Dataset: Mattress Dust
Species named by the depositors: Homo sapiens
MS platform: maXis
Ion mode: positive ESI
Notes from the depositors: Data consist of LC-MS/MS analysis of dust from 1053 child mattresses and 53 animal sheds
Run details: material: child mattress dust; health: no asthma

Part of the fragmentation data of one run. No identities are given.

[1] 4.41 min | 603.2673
mz_array = [433.1733, 417.1691, 416.1631, 415.1636, 264.0848, 263.0790, 247.0746, 246.0732, 245.0696, 228.0632, 227.0586, 209.0471];
intensity_array = [0.05, 0.06, 0.25, 1.00, 0.07, 0.28, 0.06, 0.07, 0.43, 0.08, 0.36, 0.05];

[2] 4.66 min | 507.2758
mz_array = [507.2775, 450.2802, 449.2721, 435.2625, 391.1936];
intensity_array = [1.00, 0.06, 0.27, 0.17, 0.06];

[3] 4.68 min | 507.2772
mz_array = [507.2762, 451.2916, 450.2734, 449.2698, 435.2525];
intensity_array = [1.00, 0.07, 0.05, 0.24, 0.09];

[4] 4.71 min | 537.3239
mz_array = [537.3237, 535.2968, 262.1292, 144.0756, 133.0865];
intensity_array = [1.00, 0.06, 0.03, 0.05, 0.04];

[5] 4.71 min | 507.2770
mz_array = [507.2774, 505.2592, 450.2795, 449.2703, 435.2537];
intensity_array = [1.00, 0.04, 0.05, 0.11, 0.07];

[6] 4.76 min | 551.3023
mz_array = [551.3008, 493.3003, 480.2888, 479.2755, 133.0864, 117.9577, 115.9625];
intensity_array = [1.00, 0.10, 0.07, 0.05, 0.05, 0.06, 0.10];

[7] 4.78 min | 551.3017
mz_array = [551.3021, 494.3049, 493.2950, 479.2877, 166.9429, 144.0797, 117.9599, 115.9639];
intensity_array = [1.00, 0.04, 0.16, 0.05, 0.05, 0.05, 0.11, 0.07];

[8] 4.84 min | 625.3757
mz_array = [625.3751, 622.0305];
intensity_array = [1.00, 0.04];

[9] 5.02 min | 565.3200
mz_array = [565.3195, 508.3005, 507.3114, 494.2976, 493.2968];
intensity_array = [1.00, 0.05, 0.12, 0.05, 0.13];

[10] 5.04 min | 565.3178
mz_array = [565.3185, 507.3126];
intensity_array = [1.00, 0.14];

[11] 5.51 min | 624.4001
mz_array = [624.4009, 622.0262, 621.3674];
intensity_array = [1.00, 0.08, 0.06];

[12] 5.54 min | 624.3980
mz_array = [624.4013, 622.0245];
intensity_array = [1.00, 0.15];

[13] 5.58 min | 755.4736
mz_array = [755.4729, 755.3806];
intensity_array = [1.00, 0.03];

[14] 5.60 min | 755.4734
mz_array = [755.4719];
intensity_array = [1.00];

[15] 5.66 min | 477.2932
mz_array = [477.2957, 475.2876, 474.7723, 133.0833];
intensity_array = [1.00, 0.06, 0.09, 0.05];

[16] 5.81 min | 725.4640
mz_array = [725.4636];
intensity_array = [1.00];

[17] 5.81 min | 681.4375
mz_array = [681.4397];
intensity_array = [1.00];

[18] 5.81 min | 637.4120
mz_array = [637.4115];
intensity_array = [1.00];

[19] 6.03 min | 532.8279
mz_array = [506.8101, 103.0399];
intensity_array = [1.00, 0.91];

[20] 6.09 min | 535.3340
mz_array = [535.3348, 533.3220, 177.1118];
intensity_array = [1.00, 0.08, 0.05];

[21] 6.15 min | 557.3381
mz_array = [557.3392, 554.8345, 177.1093, 133.0859];
intensity_array = [1.00, 0.09, 0.06, 0.08];

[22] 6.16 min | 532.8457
mz_array = [191.1270, 177.1148, 133.0836];
intensity_array = [0.75, 1.00, 0.99];

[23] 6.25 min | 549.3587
mz_array = [549.3597, 240.2425, 133.0882, 103.0397];
intensity_array = [1.00, 0.08, 0.06, 0.05];

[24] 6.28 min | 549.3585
mz_array = [549.3588, 133.0834, 117.9591, 115.9621];
intensity_array = [1.00, 0.03, 0.04, 0.05];

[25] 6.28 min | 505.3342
mz_array = [505.3316];
intensity_array = [1.00];

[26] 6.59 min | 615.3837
mz_array = [615.3786, 613.3531, 612.3834, 191.1261, 158.0908, 147.0982, 133.0838];
intensity_array = [1.00, 0.07, 0.07, 0.07, 0.09, 0.06, 0.06];

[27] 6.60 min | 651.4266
mz_array = [651.4258, 177.1127, 133.0881];
intensity_array = [1.00, 0.05, 0.08];

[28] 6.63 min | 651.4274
mz_array = [651.4282, 177.1081];
intensity_array = [1.00, 0.03];

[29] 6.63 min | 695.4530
mz_array = [695.4523, 195.1116, 177.1140, 151.0868, 147.1037];
intensity_array = [1.00, 0.04, 0.05, 0.04, 0.05];

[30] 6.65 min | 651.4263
mz_array = [651.4283, 177.1080, 133.0850];
intensity_array = [1.00, 0.04, 0.04];

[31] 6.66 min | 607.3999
mz_array = [607.4001];
intensity_array = [1.00];

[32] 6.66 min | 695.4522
mz_array = [695.4532, 133.0860];
intensity_array = [1.00, 0.04];

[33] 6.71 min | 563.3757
mz_array = [563.3748, 177.1120, 151.0871];
intensity_array = [1.00, 0.04, 0.04];

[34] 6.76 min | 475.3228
mz_array = [475.3233];
intensity_array = [1.00];

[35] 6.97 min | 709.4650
mz_array = [709.4693, 707.4013, 437.2008, 180.1047, 177.1101, 173.0932, 165.0966, 133.0858];
intensity_array = [1.00, 0.04, 0.05, 0.04, 0.08, 0.07, 0.05, 0.05];

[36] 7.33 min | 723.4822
mz_array = [723.4849, 133.0841];
intensity_array = [1.00, 0.10];

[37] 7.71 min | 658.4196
mz_array = [658.4149, 656.7324, 656.4025, 417.2492, 373.2219, 259.1785, 243.1207, 213.1073, 179.1163, 177.1110, 173.0957, 164.1095, 159.1385, 158.0893, 145.1219, 144.0805, 133.0855, 101.0916];
intensity_array = [1.00, 0.09, 0.07, 0.07, 0.05, 0.08, 0.05, 0.06, 0.07, 0.16, 0.08, 0.07, 0.05, 0.07, 0.06, 0.05, 0.38, 0.05];

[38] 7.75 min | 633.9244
mz_array = [632.3886, 632.0543, 623.3911, 402.2286, 389.2173, 199.0932, 191.1276, 179.1145, 177.1139, 159.1362, 151.0821, 147.1021, 145.1225, 133.0871, 102.0654];
intensity_array = [0.61, 1.00, 0.28, 0.29, 0.27, 0.30, 0.33, 0.50, 0.43, 0.32, 0.31, 0.31, 0.42, 0.94, 0.39];

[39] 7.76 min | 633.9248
mz_array = [632.3881, 632.0511, 213.1118, 189.1499, 186.1210, 177.1117, 145.1218, 133.0861];
intensity_array = [0.54, 1.00, 0.30, 0.30, 0.29, 0.74, 0.36, 0.80];

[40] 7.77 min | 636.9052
mz_array = [636.9067, 608.3850, 403.2365, 371.2347, 359.1927, 230.1491, 208.1357, 191.1288, 186.1220, 177.1102, 173.0963, 164.1133, 159.1363, 151.0877, 147.1003, 145.1215, 133.0856, 103.0718];
intensity_array = [1.00, 0.07, 0.07, 0.07, 0.08, 0.07, 0.08, 0.12, 0.07, 0.16, 0.08, 0.07, 0.15, 0.10, 0.10, 0.13, 0.28, 0.07];

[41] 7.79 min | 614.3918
mz_array = [614.3909, 612.6933, 611.3566, 463.2945, 359.2020, 230.1487, 199.0953, 191.1248, 177.1106, 173.1201, 133.0856];
intensity_array = [1.00, 0.05, 0.05, 0.05, 0.11, 0.09, 0.05, 0.05, 0.08, 0.05, 0.11];

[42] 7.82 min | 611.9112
mz_array = [203.1676, 186.1245, 179.1102, 177.1106, 173.0984, 164.1060, 159.1373, 145.1231, 144.0760, 133.0867, 115.1111, 101.0565];
intensity_array = [0.45, 0.63, 0.60, 1.00, 0.32, 0.41, 0.49, 0.52, 0.47, 0.96, 0.36, 0.40];

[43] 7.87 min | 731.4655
mz_array = [731.4622, 346.3286, 215.1456, 191.1281, 189.1495, 179.1131, 177.1127, 164.1093, 159.1369, 157.1024, 148.1047, 145.1253, 133.0847, 103.0756];
intensity_array = [1.00, 0.08, 0.08, 0.06, 0.08, 0.06, 0.07, 0.07, 0.07, 0.06, 0.06, 0.06, 0.15, 0.07];

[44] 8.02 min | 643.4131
mz_array = [643.4122, 640.4007, 507.3139, 461.2762, 403.2266, 221.1340, 193.1368, 191.1302, 186.1252, 177.1110, 166.0910, 159.1382, 155.1015, 147.1007, 145.1221, 133.0854, 117.0935, 102.0646];
intensity_array = [1.00, 0.05, 0.06, 0.08, 0.05, 0.07, 0.06, 0.07, 0.07, 0.13, 0.06, 0.13, 0.06, 0.07, 0.05, 0.16, 0.07, 0.10];

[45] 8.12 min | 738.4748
mz_array = [738.4726, 489.3116, 327.2213, 237.1608, 191.1259, 189.1470, 180.1047, 177.1105, 159.1370, 147.1003, 145.1236, 133.0861, 131.0758, 101.0961];
intensity_array = [1.00, 0.07, 0.05, 0.07, 0.08, 0.08, 0.05, 0.07, 0.05, 0.07, 0.11, 0.14, 0.05, 0.07];

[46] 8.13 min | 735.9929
mz_array = [734.4490, 345.1896, 310.3098, 203.1666, 199.0916, 193.1304, 191.1281, 189.1481, 187.1288, 186.1224, 177.1131, 159.1392, 147.1025, 145.1224, 133.0852, 129.0907];
intensity_array = [0.41, 0.30, 0.25, 0.21, 0.21, 0.30, 0.21, 0.30, 0.33, 0.40, 0.43, 0.46, 0.31, 0.43, 1.00, 0.40];

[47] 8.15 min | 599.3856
mz_array = [599.3878, 519.3785, 518.3721, 517.3679, 386.2481, 359.1986, 203.1691, 191.1292, 177.1090, 159.1371, 145.1235, 133.0867, 124.0773, 117.0937, 103.0745];
intensity_array = [1.00, 0.11, 0.22, 0.59, 0.07, 0.06, 0.07, 0.05, 0.16, 0.11, 0.08, 0.07, 0.05, 0.09, 0.07];

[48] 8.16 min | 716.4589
mz_array = [716.4616, 714.7840, 713.4445, 549.3356, 359.1980, 281.1815, 203.1649, 191.1288, 189.1500, 180.1047, 177.1101, 164.1145, 161.1214, 147.1017, 145.1227, 133.0859, 117.0909, 103.0719];
intensity_array = [1.00, 0.09, 0.08, 0.07, 0.08, 0.05, 0.06, 0.10, 0.07, 0.05, 0.11, 0.05, 0.07, 0.07, 0.07, 0.17, 0.05, 0.07];

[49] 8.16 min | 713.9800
mz_array = [447.2472, 385.2608, 359.2034, 345.1794, 203.1688, 193.1329, 191.1284, 186.1220, 180.1027, 179.1170, 177.1117, 159.1412, 157.1007, 147.1021, 145.1234, 133.0863, 129.0903, 101.0954];
intensity_array = [0.27, 0.36, 0.29, 0.30, 0.41, 0.29, 0.30, 0.50, 0.31, 0.28, 1.00, 0.74, 0.32, 0.47, 0.42, 0.85, 0.29, 0.27];

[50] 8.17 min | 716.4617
mz_array = [716.4581, 714.7797, 714.4390, 713.4517, 475.2817, 274.1711, 221.1356, 203.1608, 191.1274, 189.1497, 186.1224, 177.1131, 148.1049, 147.1021, 145.1216, 133.0838, 103.0755, 102.0664];
intensity_array = [1.00, 0.10, 0.06, 0.06, 0.06, 0.05, 0.09, 0.06, 0.05, 0.07, 0.06, 0.12, 0.06, 0.07, 0.09, 0.14, 0.10, 0.05];

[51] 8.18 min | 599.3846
mz_array = [599.3823, 597.3719, 519.3785, 518.3747, 517.3692, 357.2162, 345.1879, 341.2307, 213.1063, 199.0925, 193.1311, 191.1266, 186.1248, 147.1021, 133.0883, 109.0725];
intensity_array = [0.38, 0.02, 0.04, 0.34, 1.00, 0.03, 0.02, 0.02, 0.05, 0.05, 0.02, 0.02, 0.02, 0.03, 0.05, 0.02];

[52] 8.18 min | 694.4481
mz_array = [694.4462, 607.3571, 593.3378, 447.2472, 417.2496, 219.1222, 215.1427, 209.1351, 208.1356, 193.1296, 191.1284, 186.1223, 177.1130, 159.1384, 147.1024, 145.1224, 133.0861, 131.0860];
intensity_array = [1.00, 0.06, 0.06, 0.07, 0.07, 0.06, 0.06, 0.06, 0.06, 0.08, 0.09, 0.07, 0.18, 0.16, 0.16, 0.14, 0.10, 0.08];

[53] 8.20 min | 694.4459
mz_array = [694.4459, 650.8958, 564.3439, 257.1393, 221.1354, 213.1044, 203.1651, 191.1270, 189.1465, 186.1223, 179.1155, 177.1108, 159.1391, 151.0824, 133.0867, 115.1116, 103.0763, 101.0633];
intensity_array = [1.00, 0.05, 0.05, 0.06, 0.05, 0.06, 0.07, 0.11, 0.07, 0.07, 0.05, 0.11, 0.14, 0.05, 0.10, 0.04, 0.05, 0.05];

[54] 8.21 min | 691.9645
mz_array = [690.0901, 417.2511, 327.2083, 237.1591, 215.1431, 199.0911, 193.1237, 189.1465, 186.1270, 179.1132, 177.1109, 164.1120, 159.1358, 157.1005, 147.1015, 145.1225, 133.0877, 103.0776];
intensity_array = [0.32, 0.29, 0.25, 0.26, 0.29, 0.52, 0.25, 0.32, 0.26, 0.26, 0.81, 0.27, 1.00, 0.26, 0.35, 0.69, 0.59, 0.28];

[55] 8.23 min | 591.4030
mz_array = [591.4072, 589.2861, 417.2366, 257.1245, 193.1293, 177.1109, 173.1541, 157.1028, 146.0904, 145.1216, 133.0857];
intensity_array = [1.00, 0.03, 0.04, 0.04, 0.04, 0.10, 0.03, 0.03, 0.05, 0.03, 0.11];

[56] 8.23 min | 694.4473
mz_array = [694.4444, 691.4377, 244.1426, 230.1505, 215.1428, 213.1085, 191.1262, 189.1483, 177.1100, 175.1349, 173.0956, 164.1077, 159.1372, 145.1217, 133.0865, 115.1144, 103.0763, 101.0569];
intensity_array = [1.00, 0.06, 0.06, 0.05, 0.10, 0.06, 0.06, 0.05, 0.19, 0.06, 0.07, 0.06, 0.12, 0.11, 0.19, 0.06, 0.06, 0.06];

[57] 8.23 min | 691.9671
mz_array = [690.4292, 690.1019, 417.2415, 327.2115, 301.1658, 235.1570, 203.1624, 193.1263, 191.1262, 180.1050, 179.1149, 177.1119, 173.0961, 159.1382, 147.1017, 145.1205, 133.0859, 101.0966];
intensity_array = [0.56, 0.90, 0.27, 0.23, 0.26, 0.26, 0.27, 0.34, 0.46, 0.23, 0.24, 0.36, 0.23, 0.56, 0.37, 0.34, 1.00, 0.34];

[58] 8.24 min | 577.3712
mz_array = [577.3703, 575.3776, 574.3743, 191.1320, 171.1178, 159.1376, 147.1016, 133.0874];
intensity_array = [1.00, 0.07, 0.06, 0.08, 0.07, 0.06, 0.07, 0.09];

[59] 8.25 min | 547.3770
mz_array = [547.3798, 213.1063, 177.1083, 159.1395, 133.0850];
intensity_array = [1.00, 0.03, 0.05, 0.03, 0.07];

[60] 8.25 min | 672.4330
mz_array = [672.4295, 670.7513, 669.4147, 622.3881, 477.3026, 359.2029, 327.2179, 215.1458, 205.1423, 191.1277, 179.1163, 177.1133, 160.1135, 159.1395, 147.1005, 145.1235, 133.0865, 103.0751];
intensity_array = [1.00, 0.15, 0.05, 0.04, 0.03, 0.05, 0.04, 0.08, 0.04, 0.07, 0.03, 0.09, 0.04, 0.11, 0.08, 0.06, 0.18, 0.05];

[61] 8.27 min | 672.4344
mz_array = [672.4329, 670.7461, 670.0947, 669.9272, 669.4140, 403.2243, 389.2233, 359.2028, 313.2043, 215.1369, 208.1330, 199.0911, 191.1246, 186.1229, 177.1128, 159.1387, 145.1200, 133.0859];
intensity_array = [1.00, 0.14, 0.04, 0.05, 0.05, 0.06, 0.04, 0.04, 0.04, 0.06, 0.04, 0.04, 0.08, 0.06, 0.13, 0.08, 0.07, 0.12];

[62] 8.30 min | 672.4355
mz_array = [672.4332, 670.7511, 669.9308, 519.3196, 475.2817, 440.2643, 359.2032, 345.1859, 266.1771, 203.1617, 191.1293, 189.1473, 177.1127, 147.0994, 145.1219, 133.0853, 131.0683, 103.0741];
intensity_array = [1.00, 0.12, 0.06, 0.06, 0.08, 0.06, 0.07, 0.07, 0.07, 0.08, 0.07, 0.09, 0.14, 0.11, 0.13, 0.16, 0.06, 0.07];

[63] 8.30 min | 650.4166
mz_array = [650.4182, 647.4097, 549.3202, 403.2375, 327.2092, 239.1374, 213.1088, 199.0908, 191.1277, 186.1257, 179.1145, 177.1115, 159.1369, 147.1007, 133.0851, 129.0905, 102.0685, 101.0944];
intensity_array = [1.00, 0.07, 0.06, 0.08, 0.08, 0.10, 0.10, 0.07, 0.12, 0.07, 0.06, 0.14, 0.17, 0.09, 0.22, 0.08, 0.07, 0.06];

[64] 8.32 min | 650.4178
mz_array = [650.4213, 431.2581, 417.2511, 323.1965, 209.1199, 208.1348, 203.1619, 201.1308, 199.0950, 191.1270, 189.1453, 186.1205, 180.0977, 177.1104, 159.1402, 147.1011, 145.1220, 133.0852];
intensity_array = [1.00, 0.05, 0.07, 0.04, 0.04, 0.06, 0.05, 0.04, 0.05, 0.08, 0.05, 0.06, 0.05, 0.08, 0.09, 0.06, 0.06, 0.09];

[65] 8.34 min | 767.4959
mz_array = [767.4914, 418.2352, 387.2265, 371.2340, 291.2332, 230.1494, 193.1305, 191.1308, 189.1434, 179.1121, 177.1126, 175.0918, 159.1380, 157.1028, 147.1003, 145.1223, 133.0882];
intensity_array = [1.00, 0.07, 0.07, 0.08, 0.16, 0.10, 0.09, 0.09, 0.06, 0.10, 0.11, 0.06, 0.10, 0.06, 0.18, 0.22, 0.16];

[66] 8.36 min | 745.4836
mz_array = [745.4784, 743.4377, 649.4442, 310.1976, 235.1548, 215.1440, 208.1361, 191.1273, 189.1474, 177.1117, 175.1325, 173.0934, 172.1078, 159.1367, 147.1011, 145.1226, 133.0852, 103.0771];
intensity_array = [1.00, 0.11, 0.06, 0.06, 0.07, 0.09, 0.09, 0.06, 0.05, 0.12, 0.07, 0.06, 0.05, 0.14, 0.12, 0.17, 0.17, 0.12];

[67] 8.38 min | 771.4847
mz_array = [771.4866, 769.1558, 769.0079, 768.8202, 768.4893, 768.1465, 767.9936, 767.4887, 180.1101, 147.1017, 133.0840];
intensity_array = [1.00, 0.03, 0.06, 0.04, 0.15, 0.03, 0.18, 0.04, 0.03, 0.04, 0.03];

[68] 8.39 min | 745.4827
mz_array = [745.4778, 743.4359, 223.1339, 217.1809, 208.1370, 203.1652, 193.1126, 191.1261, 189.1511, 186.1266, 179.1139, 177.1150, 164.1113, 159.1374, 147.1003, 145.1206, 133.0850, 103.0772];
intensity_array = [1.00, 0.17, 0.06, 0.06, 0.07, 0.05, 0.06, 0.09, 0.05, 0.07, 0.08, 0.14, 0.05, 0.13, 0.05, 0.07, 0.15, 0.07];

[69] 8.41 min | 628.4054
mz_array = [628.4058, 626.7191, 555.3361, 445.2865, 203.1595, 199.0967, 191.1257, 186.1206, 177.1106, 173.1548, 159.1377, 147.0998, 145.1216, 133.0862, 129.0869];
intensity_array = [1.00, 0.07, 0.04, 0.04, 0.06, 0.05, 0.07, 0.05, 0.18, 0.06, 0.09, 0.05, 0.08, 0.17, 0.04];

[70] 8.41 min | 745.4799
mz_array = [745.4791, 743.4346, 741.4352, 359.2101, 208.1360, 203.1623, 193.1312, 191.1286, 186.1288, 177.1092, 173.1517, 159.1402, 133.0848];
intensity_array = [1.00, 0.15, 0.05, 0.05, 0.06, 0.07, 0.06, 0.05, 0.08, 0.14, 0.06, 0.05, 0.14];

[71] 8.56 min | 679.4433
mz_array = [679.4407, 447.2520, 403.2343, 359.2154, 331.1757, 279.1717, 221.1386, 203.1626, 193.1296, 191.1255, 179.1154, 177.1121, 159.1378, 147.1012, 145.1212, 133.0858, 129.0895, 103.0737];
intensity_array = [1.00, 0.06, 0.08, 0.06, 0.07, 0.07, 0.06, 0.09, 0.07, 0.12, 0.07, 0.24, 0.12, 0.12, 0.14, 0.19, 0.09, 0.06];

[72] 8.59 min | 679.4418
mz_array = [679.4404, 677.4368, 417.2489, 345.1979, 291.2274, 215.1434, 199.0926, 193.1310, 191.1273, 187.1177, 186.1217, 177.1116, 159.1389, 147.1028, 145.1241, 133.0858, 115.1080, 103.0738];
intensity_array = [1.00, 0.11, 0.08, 0.07, 0.07, 0.08, 0.07, 0.10, 0.10, 0.07, 0.12, 0.21, 0.16, 0.13, 0.07, 0.25, 0.07, 0.07];

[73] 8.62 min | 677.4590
mz_array = [677.4501, 417.2460, 387.2312, 359.2007, 259.1686, 230.1486, 215.1402, 208.1351, 205.1414, 193.1292, 191.1270, 177.1126, 159.1373, 147.1026, 145.1211, 133.0858, 131.1068, 115.1112];
intensity_array = [0.39, 0.35, 0.40, 0.49, 0.34, 0.47, 0.36, 0.33, 0.38, 0.52, 0.53, 0.55, 0.46, 0.37, 0.78, 1.00, 0.35, 0.36];

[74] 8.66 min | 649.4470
mz_array = [649.4495, 475.2902, 385.2597, 373.2298, 345.1914, 213.1109, 205.1426, 203.1651, 199.0973, 191.1267, 189.1472, 186.1237, 178.1139, 177.1116, 159.1387, 147.0996, 145.1227, 133.0846];
intensity_array = [1.00, 0.02, 0.02, 0.02, 0.02, 0.02, 0.02, 0.02, 0.03, 0.05, 0.02, 0.03, 0.02, 0.05, 0.04, 0.03, 0.02, 0.05];
